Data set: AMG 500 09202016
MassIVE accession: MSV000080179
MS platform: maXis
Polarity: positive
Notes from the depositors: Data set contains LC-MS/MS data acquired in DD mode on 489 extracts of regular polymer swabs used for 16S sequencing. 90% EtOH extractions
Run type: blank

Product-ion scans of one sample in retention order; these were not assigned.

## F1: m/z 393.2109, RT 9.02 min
mz	Rel. Int.
393.210	1.00
391.195	0.42
149.023	0.36
391.410	0.19
391.226	0.18
391.158	0.07
196.134	0.07
198.142	0.06
213.152	0.06
141.124	0.05
389.143	0.05
391.304	0.05
306.216	0.05
391.334	0.05
282.176	0.05
316.187	0.05
363.164	0.05
121.019	0.05
167.037	0.04
361.210	0.04
390.390	0.04
150.032	0.03
125.134	0.03
134.087	0.03
304.120	0.03
193.077	0.03
234.887	0.03
340.207	0.02
95.084	0.02
127.077	0.02
237.159	0.02
206.232	0.02
75.047	0.02

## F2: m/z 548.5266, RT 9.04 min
mz	Rel. Int.
195.123	1.00
381.157	0.46
89.060	0.24
133.087	0.18
196.125	0.11
193.016	0.11
177.115	0.09
545.365	0.07
363.306	0.06
548.525	0.06
305.145	0.04
545.549	0.04
382.170	0.04
149.136	0.04
90.064	0.04
323.141	0.03
545.325	0.03
545.413	0.03
331.174	0.03
339.173	0.03
391.986	0.03
546.319	0.03
384.311	0.03
283.180	0.03
337.251	0.03
546.408	0.03
278.300	0.03
529.493	0.03
195.027	0.03
83.058	0.02
177.093	0.02
186.092	0.02
305.290	0.02
253.097	0.02
117.097	0.02
546.453	0.02

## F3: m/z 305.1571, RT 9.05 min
mz	Rel. Int.
305.158	1.00
303.141	0.40
280.940	0.18
230.904	0.16
91.053	0.15
189.883	0.09
282.938	0.08
289.122	0.07
251.203	0.06
295.055	0.06
191.089	0.05
93.071	0.05
216.093	0.04
144.982	0.03

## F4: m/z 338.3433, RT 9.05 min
mz	Rel. Int.
338.344	1.00
125.133	0.24
321.323	0.21
107.089	0.18
336.224	0.18
319.153	0.17
147.059	0.16
181.168	0.16
321.350	0.16
219.874	0.14
131.072	0.14
156.139	0.14
128.104	0.13
111.116	0.12
114.090	0.12
224.145	0.12
254.280	0.12
163.149	0.12
201.869	0.12
198.189	0.11
123.121	0.11
268.082	0.10
306.169	0.10
255.253	0.09
322.320	0.09

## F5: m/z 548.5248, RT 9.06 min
mz	Rel. Int.
195.123	1.00
381.154	0.30
133.087	0.18
89.059	0.11
548.523	0.07
196.123	0.06
545.402	0.04
363.310	0.03
382.156	0.03
546.415	0.03
97.101	0.03
245.170	0.03
283.174	0.02
331.159	0.02
331.199	0.02
97.049	0.02
545.367	0.02
305.143	0.02
380.147	0.02

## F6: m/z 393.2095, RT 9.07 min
mz	Rel. Int.
393.212	1.00
149.023	0.44
391.192	0.21
391.406	0.18
377.115	0.14
391.237	0.12
121.034	0.10
297.258	0.09
333.048	0.09
97.102	0.08
151.119	0.08
272.089	0.07
354.084	0.07
319.326	0.06
345.248	0.06
249.142	0.06
293.266	0.06
329.990	0.05
167.037	0.05
207.188	0.05
262.099	0.05
281.181	0.05
304.172	0.05
375.391	0.05
125.134	0.05
151.096	0.04
282.810	0.04
337.323	0.04
188.143	0.03

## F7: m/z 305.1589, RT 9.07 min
mz	Rel. Int.
305.157	1.00
303.140	0.34
280.933	0.16
113.059	0.06
109.106	0.05
208.149	0.05
280.852	0.04
99.080	0.04
99.116	0.04
263.241	0.04
303.200	0.03
212.241	0.03
263.067	0.03
303.173	0.03
91.053	0.03
220.098	0.03
199.878	0.03
210.842	0.03
303.228	0.02
209.877	0.02
303.090	0.02

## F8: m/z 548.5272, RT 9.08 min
mz	Rel. Int.
195.122	1.00
381.157	0.36
133.087	0.32
89.060	0.19
363.304	0.06
107.068	0.06
342.167	0.04
546.504	0.04
196.123	0.04
216.151	0.04
178.120	0.03
545.422	0.03
546.364	0.03
381.111	0.03
81.068	0.03
546.430	0.03
335.283	0.03
103.087	0.03
127.026	0.03
140.080	0.03
210.051	0.03
349.267	0.03
396.143	0.02
382.160	0.02
298.345	0.02
529.359	0.02
211.065	0.02
90.063	0.02
239.139	0.02
441.321	0.02
503.316	0.02
531.450	0.02

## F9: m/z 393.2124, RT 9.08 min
mz	Rel. Int.
393.212	1.00
149.024	0.37
391.195	0.35
391.400	0.12
391.244	0.09
91.058	0.09
158.046	0.08
375.403	0.08
391.375	0.08
167.043	0.08
194.100	0.08
350.282	0.07
289.223	0.06
201.150	0.06
378.182	0.06
111.062	0.05
209.082	0.05
219.176	0.05
319.204	0.05
235.216	0.05
99.117	0.04
183.176	0.04
212.107	0.04
366.314	0.04
389.651	0.04
151.097	0.04
378.326	0.04
377.191	0.03
363.200	0.02

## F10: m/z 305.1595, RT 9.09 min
mz	Rel. Int.
305.158	1.00
303.146	0.25
230.909	0.20
303.174	0.15
280.937	0.11
199.173	0.08
212.239	0.07
203.901	0.06
209.870	0.06
184.956	0.06
156.999	0.06
247.164	0.05
253.922	0.05
210.223	0.05
91.059	0.04
281.945	0.03
303.293	0.03

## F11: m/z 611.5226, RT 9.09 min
mz	Rel. Int.
611.522	1.00
133.086	0.05
239.149	0.05
609.352	0.05
609.459	0.04
240.156	0.04
268.304	0.03
89.057	0.03
469.209	0.03
373.275	0.02
470.213	0.02
108.076	0.02
487.258	0.02
608.344	0.02
177.109	0.02
308.294	0.02
425.194	0.02
594.538	0.02
608.607	0.02
443.280	0.02
608.499	0.02
308.331	0.02
143.988	0.02
311.309	0.02
231.009	0.02
307.315	0.01
214.981	0.01
265.762	0.01
301.066	0.01
476.562	0.01
215.088	0.01
241.153	0.01
314.228	0.01
375.198	0.01
160.013	0.01
226.943	0.01

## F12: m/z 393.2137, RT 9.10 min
mz	Rel. Int.
393.209	1.00
391.228	0.35
149.024	0.30
391.191	0.28
141.128	0.14
391.343	0.12
248.979	0.09
142.157	0.08
209.108	0.08
206.171	0.08
328.208	0.07
167.037	0.07
224.101	0.07
125.125	0.07
348.288	0.06
150.027	0.06
228.933	0.06
390.374	0.06
163.967	0.05
185.120	0.05
250.157	0.05
346.994	0.04
308.238	0.04
251.154	0.04
391.411	0.03
